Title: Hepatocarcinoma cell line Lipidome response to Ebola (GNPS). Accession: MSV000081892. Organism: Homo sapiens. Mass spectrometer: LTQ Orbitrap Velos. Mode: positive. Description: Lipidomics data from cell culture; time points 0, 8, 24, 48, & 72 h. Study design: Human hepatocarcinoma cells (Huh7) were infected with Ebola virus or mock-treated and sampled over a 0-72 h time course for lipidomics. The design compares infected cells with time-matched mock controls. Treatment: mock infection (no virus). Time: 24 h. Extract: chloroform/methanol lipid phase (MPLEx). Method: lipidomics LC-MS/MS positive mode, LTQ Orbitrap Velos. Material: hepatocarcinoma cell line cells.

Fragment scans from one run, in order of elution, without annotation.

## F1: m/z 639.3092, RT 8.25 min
- {123.0419, 3}
- {337.0229, 5}
- {338.0267, 3}
- {339.0255, 2}
- {393.0862, 5}
- {394.0903, 8}
- {395.0905, 8}
- {470.1153, 3}
- {471.1245, 3}
- {526.1843, 16}
- {527.1863, 31}
- {582.2457, 25}
- {583.2488, 100}
- {639.3102, 16}

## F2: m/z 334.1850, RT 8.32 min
- {97.1223, 36}
- {99.1294, 19}
- {101.0669, 27}
- {113.1037, 18}
- {115.1106, 16}
- {123.1427, 19}
- {127.1592, 17}
- {149.1575, 23}
- {157.1462, 22}
- {169.2049, 33}
- {274.1461, 21}
- {299.2577, 24}
- {316.1065, 81}
- {317.2024, 100}

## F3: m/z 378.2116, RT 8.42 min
- {99.0669, 63}
- {101.1259, 35}
- {111.1229, 28}
- {113.0918, 40}
- {123.1296, 63}
- {137.0291, 28}
- {157.0265, 53}
- {159.0731, 24}
- {171.1972, 19}
- {248.2018, 64}
- {343.2090, 26}
- {359.3721, 34}
- {360.3157, 100}
- {361.3129, 71}

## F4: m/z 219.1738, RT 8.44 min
- {123.1211, 15}
- {133.1458, 6}
- {135.1606, 14}
- {149.1870, 7}
- {151.1742, 8}
- {159.0468, 50}
- {159.8305, 7}
- {161.1482, 24}
- {173.1559, 16}
- {177.0859, 41}
- {178.0276, 5}
- {191.2400, 27}
- {201.1524, 100}
- {203.2210, 6}

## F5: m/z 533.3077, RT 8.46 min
- {403.3630, 22}
- {445.3884, 15}
- {457.5374, 8}
- {471.4336, 8}
- {473.3265, 30}
- {474.4366, 11}
- {475.3374, 17}
- {489.3631, 8}
- {497.4387, 11}
- {498.3537, 7}
- {514.5811, 13}
- {515.4641, 100}
- {516.3834, 21}
- {524.8854, 22}

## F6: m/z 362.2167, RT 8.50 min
- {99.0504, 24}
- {101.1244, 11}
- {113.0941, 17}
- {115.1339, 12}
- {120.1395, 7}
- {123.1405, 13}
- {137.1525, 7}
- {141.0515, 7}
- {157.1292, 10}
- {285.2379, 6}
- {327.2733, 9}
- {343.4008, 7}
- {344.2556, 24}
- {345.2164, 100}

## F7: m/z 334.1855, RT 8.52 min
- {97.0727, 58}
- {99.1152, 31}
- {111.1484, 16}
- {113.0841, 39}
- {115.0769, 28}
- {123.1209, 26}
- {149.1922, 22}
- {157.1618, 30}
- {169.1506, 39}
- {171.1873, 21}
- {274.1172, 31}
- {292.3075, 15}
- {299.2920, 33}
- {317.2148, 100}

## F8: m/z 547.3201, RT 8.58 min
- {311.2811, 6}
- {415.3838, 5}
- {417.3153, 16}
- {447.2638, 7}
- {459.4193, 11}
- {485.4203, 7}
- {487.3046, 18}
- {489.4231, 8}
- {503.3768, 10}
- {511.4758, 9}
- {512.4080, 7}
- {528.6486, 16}
- {529.4609, 100}
- {530.4037, 50}

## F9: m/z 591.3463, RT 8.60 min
- {461.1896, 19}
- {477.3311, 6}
- {503.3994, 9}
- {515.3313, 5}
- {527.6907, 6}
- {529.6042, 15}
- {531.3101, 21}
- {532.6918, 9}
- {533.4340, 12}
- {545.5395, 9}
- {555.3961, 13}
- {572.6523, 22}
- {573.4677, 100}
- {574.4332, 36}

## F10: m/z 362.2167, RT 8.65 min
- {91.0542, 1}
- {119.0856, 100}
- {120.0889, 58}
- {121.0922, 2}
- {240.2688, 15}
- {241.2723, 30}
- {242.2721, 2}
- {242.2896, 1}
- {243.2877, 5}

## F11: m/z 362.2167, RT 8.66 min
- {99.1132, 3}
- {101.0828, 1}
- {113.1003, 4}
- {119.0802, 78}
- {120.0920, 45}
- {157.0634, 2}
- {240.2818, 50}
- {241.3016, 100}
- {242.3061, 25}
- {243.2834, 22}
- {244.2420, 3}
- {304.1404, 2}
- {344.2656, 6}
- {345.2381, 14}

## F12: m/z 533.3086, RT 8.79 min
- {403.3238, 23}
- {444.7452, 8}
- {445.3958, 22}
- {459.2830, 7}
- {471.4730, 7}
- {473.3214, 27}
- {475.3260, 14}
- {487.4074, 7}
- {497.4276, 19}
- {498.2492, 12}
- {514.5919, 29}
- {515.4597, 100}
- {516.2543, 20}
- {524.9437, 22}

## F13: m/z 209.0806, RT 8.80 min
- {113.0812, 4}
- {123.1401, 2}
- {133.1364, 2}
- {135.0372, 4}
- {139.1812, 3}
- {149.0509, 99}
- {151.0508, 8}
- {153.0915, 3}
- {167.0063, 52}
- {173.1223, 3}
- {181.1740, 2}
- {182.2119, 9}
- {190.1860, 4}
- {191.1035, 100}

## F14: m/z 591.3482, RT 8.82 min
- {359.2075, 8}
- {363.2747, 6}
- {461.3556, 31}
- {491.2308, 7}
- {493.3062, 7}
- {503.4095, 16}
- {529.5657, 14}
- {531.3697, 28}
- {533.3887, 16}
- {547.3516, 9}
- {555.5776, 13}
- {572.6369, 15}
- {573.4763, 100}
- {574.4960, 45}

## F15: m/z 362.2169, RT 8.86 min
- {91.0540, 1}
- {97.0643, 2}
- {99.0442, 3}
- {113.0594, 2}
- {115.0754, 1}
- {119.0855, 100}
- {120.0888, 59}
- {131.0705, 1}
- {240.2687, 16}
- {241.2721, 25}
- {242.2876, 2}
- {243.2878, 4}
- {262.9586, 1}

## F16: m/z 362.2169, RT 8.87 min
- {99.0424, 20}
- {111.0777, 12}
- {113.0920, 18}
- {115.0572, 11}
- {119.1032, 60}
- {120.0611, 36}
- {123.1324, 16}
- {157.2066, 21}
- {241.2875, 70}
- {243.2978, 17}
- {302.2674, 9}
- {326.2700, 9}
- {344.2867, 37}
- {345.2230, 100}

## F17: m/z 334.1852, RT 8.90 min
- {97.1274, 44}
- {101.0903, 32}
- {109.0623, 25}
- {113.1451, 23}
- {115.1277, 14}
- {149.1740, 19}
- {157.1857, 13}
- {169.1030, 31}
- {171.1901, 36}
- {274.2693, 21}
- {298.3581, 13}
- {299.2219, 15}
- {316.2393, 90}
- {317.2607, 100}

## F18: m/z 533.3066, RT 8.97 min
- {255.0165, 7}
- {403.1994, 16}
- {419.3715, 8}
- {433.4221, 7}
- {445.4300, 23}
- {471.5618, 8}
- {473.3102, 27}
- {475.3784, 19}
- {489.4744, 7}
- {497.5399, 10}
- {514.5399, 16}
- {515.4694, 100}
- {516.4729, 21}
- {524.9860, 18}

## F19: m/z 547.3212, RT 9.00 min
- {417.3748, 13}
- {459.4514, 9}
- {473.3418, 5}
- {485.4418, 7}
- {487.2948, 54}
- {488.2567, 19}
- {489.3249, 12}
- {501.4787, 9}
- {503.4331, 8}
- {511.4579, 6}
- {512.2838, 12}
- {528.4849, 17}
- {529.3848, 100}
- {530.3737, 38}

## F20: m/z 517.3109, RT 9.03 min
- {195.1207, 8}
- {255.1400, 10}
- {387.3615, 11}
- {429.3699, 8}
- {443.4666, 7}
- {455.3994, 8}
- {457.3447, 20}
- {459.4508, 20}
- {471.3615, 7}
- {473.4395, 7}
- {481.4004, 13}
- {482.3274, 7}
- {499.2834, 100}
- {500.2828, 37}

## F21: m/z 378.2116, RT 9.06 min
- {97.1169, 60}
- {99.0621, 90}
- {101.1408, 32}
- {113.0805, 41}
- {115.0802, 44}
- {123.1134, 59}
- {141.1430, 30}
- {171.0643, 23}
- {231.2486, 24}
- {248.2046, 47}
- {318.3059, 29}
- {359.3083, 38}
- {360.3570, 100}
- {361.2782, 91}

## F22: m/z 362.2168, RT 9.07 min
- {97.0770, 23}
- {113.0846, 18}
- {115.0871, 13}
- {119.1559, 14}
- {123.1266, 10}
- {157.1098, 19}
- {215.1527, 8}
- {242.7690, 6}
- {285.3245, 8}
- {302.2405, 7}
- {327.1821, 8}
- {343.3496, 8}
- {344.3518, 33}
- {345.2528, 100}

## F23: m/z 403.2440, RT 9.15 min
- {123.1489, 4}
- {197.1028, 3}
- {255.1913, 5}
- {267.2852, 3}
- {283.3179, 100}
- {284.3231, 18}
- {329.2379, 11}
- {343.2484, 5}
- {345.0567, 5}
- {347.3257, 5}
- {359.3089, 4}
- {367.3903, 5}
- {385.3459, 29}
- {386.2914, 14}

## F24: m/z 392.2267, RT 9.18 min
- {99.0336, 22}
- {113.1121, 29}
- {115.0429, 18}
- {123.0850, 22}
- {149.1095, 30}
- {157.0152, 18}
- {195.0931, 13}
- {280.2463, 22}
- {332.2133, 19}
- {333.3204, 13}
- {357.2166, 28}
- {373.3203, 75}
- {374.3885, 100}
- {375.2242, 73}

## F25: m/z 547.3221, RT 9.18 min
- {104.1068, 65}
- {105.1100, 5}
- {146.9819, 12}
- {341.3051, 6}
- {342.3092, 2}
- {443.2557, 1}
- {487.2793, 100}
- {488.2829, 64}

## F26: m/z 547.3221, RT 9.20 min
- {417.2960, 5}
- {445.4138, 1}
- {459.4634, 3}
- {485.4698, 3}
- {487.3150, 100}
- {488.3296, 42}
- {489.4086, 4}
- {503.3908, 3}
- {511.4906, 3}
- {512.3593, 3}
- {528.4493, 5}
- {529.4327, 27}
- {530.3782, 11}
- {538.5363, 1}

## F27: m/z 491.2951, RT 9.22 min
- {111.1365, 17}
- {123.0957, 17}
- {125.1163, 11}
- {248.1918, 17}
- {362.2495, 44}
- {403.3644, 19}
- {432.3336, 31}
- {434.3366, 14}
- {445.3844, 12}
- {456.9843, 46}
- {473.3978, 80}
- {474.3929, 100}
- {475.3788, 54}
- {483.1854, 12}

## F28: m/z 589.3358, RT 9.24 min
- {285.0028, 11}
- {309.2435, 12}
- {311.2497, 12}
- {445.4280, 11}
- {459.2078, 36}
- {501.3511, 35}
- {515.4153, 13}
- {528.6426, 13}
- {529.4296, 30}
- {531.4798, 27}
- {554.4561, 19}
- {570.6265, 32}
- {571.5184, 100}
- {572.4194, 33}

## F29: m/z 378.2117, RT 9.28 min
- {99.0374, 43}
- {109.1215, 15}
- {113.1293, 27}
- {115.1033, 52}
- {123.0937, 22}
- {131.0738, 13}
- {141.1072, 20}
- {157.1408, 29}
- {230.9114, 12}
- {248.1203, 37}
- {343.2159, 16}
- {359.3351, 39}
- {360.2820, 100}
- {361.2846, 54}

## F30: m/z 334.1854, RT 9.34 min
- {97.0962, 37}
- {101.1369, 28}
- {109.1429, 20}
- {113.0703, 26}
- {115.1449, 22}
- {149.1969, 33}
- {157.0559, 18}
- {169.1965, 31}
- {171.1551, 38}
- {204.2436, 26}
- {274.2113, 21}
- {299.1347, 20}
- {316.2767, 100}
- {317.2375, 73}
